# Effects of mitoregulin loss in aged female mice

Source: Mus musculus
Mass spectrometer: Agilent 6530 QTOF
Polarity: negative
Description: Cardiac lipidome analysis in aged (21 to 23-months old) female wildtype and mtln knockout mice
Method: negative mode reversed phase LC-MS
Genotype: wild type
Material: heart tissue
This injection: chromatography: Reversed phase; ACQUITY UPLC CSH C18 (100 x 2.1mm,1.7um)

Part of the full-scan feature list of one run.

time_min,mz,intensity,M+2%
13.94,378.3,4.4e2,-
13.94,103.0,3.8e2,-
13.99,233.0,3.1e2,-
13.99,175.0,2.9e2,-
13.99,316.9,2.6e2,-
14.01,405.3,3.5e2,-
14.03,585.3,2.8e2,-
14.12,194.9,4.4e2,-
14.15,311.2,3.1e2,-
14.22,774.5,2.6e2,-
14.28,262.9,2.7e2,-
14.32,311.2,3.1e2,-
14.39,491.4,3.8e2,-
14.45,103.0,3.8e2,-
14.48,194.9,3.7e2,-
14.55,748.5,3.7e2,-
14.57,834.6,3.4e2,-
14.58,827.6,3.4e2,-
14.63,262.9,2.8e2,-
14.65,491.4,2.7e2,-
14.66,1053.9,3.5e2,-
14.70,853.6,3.1e2,-
14.71,834.6,4.4e2,-
14.71,830.6,4.0e2,-
14.71,775.5,3.2e2,-
14.71,876.6,2.9e2,-
14.73,772.5,4.6e2,-
14.73,841.7,2.9e2,-
14.74,802.6,4.5e2,-
14.74,867.7,4.1e2,-
14.74,839.7,3.4e2,-
14.76,874.6,4.1e2,-
14.77,778.6,3.5e2,-
14.79,865.7,3.4e2,-
14.79,803.6,3.0e2,-
14.80,868.7,2.4e2,-
14.81,879.7,3.9e2,-
14.81,891.8,2.8e2,-
14.83,100.9,3.6e2,-
14.84,197.8,2.9e2,-
14.85,881.7,4.0e2,-
14.85,767.5,2.7e2,-
14.89,893.8,4.1e2,-
14.89,869.8,3.3e2,-
14.89,905.8,3.1e2,-
14.90,907.8,4.5e2,-
14.90,897.8,3.9e2,-
14.90,160.8,2.9e2,-
14.91,448.6,3.5e2,-
14.91,933.8,3.2e2,-
14.91,883.8,3.1e2,-
14.92,921.8,3.9e2,-
14.92,919.8,3.5e2,-
14.92,252.8,2.5e2,-
14.93,895.8,4.6e2,-
14.95,923.8,4.0e2,-
14.95,935.8,3.4e2,-
14.96,909.8,3.8e2,-
14.99,925.8,3.1e2,-
15.03,947.8,2.8e2,-
15.04,937.8,3.8e2,-
15.04,963.8,3.4e2,-
15.04,961.8,2.9e2,-
15.06,951.8,3.4e2,-
15.06,939.8,2.9e2,-
15.08,975.8,2.5e2,-
15.09,977.9,3.1e2,-
15.16,119.9,4.1e2,-
15.16,991.9,3.2e2,-
15.16,979.9,2.5e2,-
15.16,184.9,2.4e2,-
15.18,448.6,4.2e2,-
15.18,1005.9,2.6e2,-
15.32,378.3,3.4e2,-
15.38,181.1,5.0e2,-
15.62,194.9,3.3e2,-
15.68,103.0,2.8e2,-
15.76,130.0,4.2e2,-
15.86,249.0,3.0e2,-
15.88,378.3,3.6e2,-
16.27,446.6,3.3e2,-
16.33,339.2,3.3e2,-
16.57,249.0,3.1e2,-
16.62,446.6,2.9e2,-
17.11,446.6,3.0e2,-
17.12,339.2,3.3e2,-
17.42,355.9,3.1e2,-
17.43,491.4,3.6e2,-
17.44,380.7,5.1e2,-
17.46,446.6,2.7e2,-
17.48,378.3,4.3e2,-
17.49,325.2,4.8e2,-
17.66,384.9,4.0e2,-
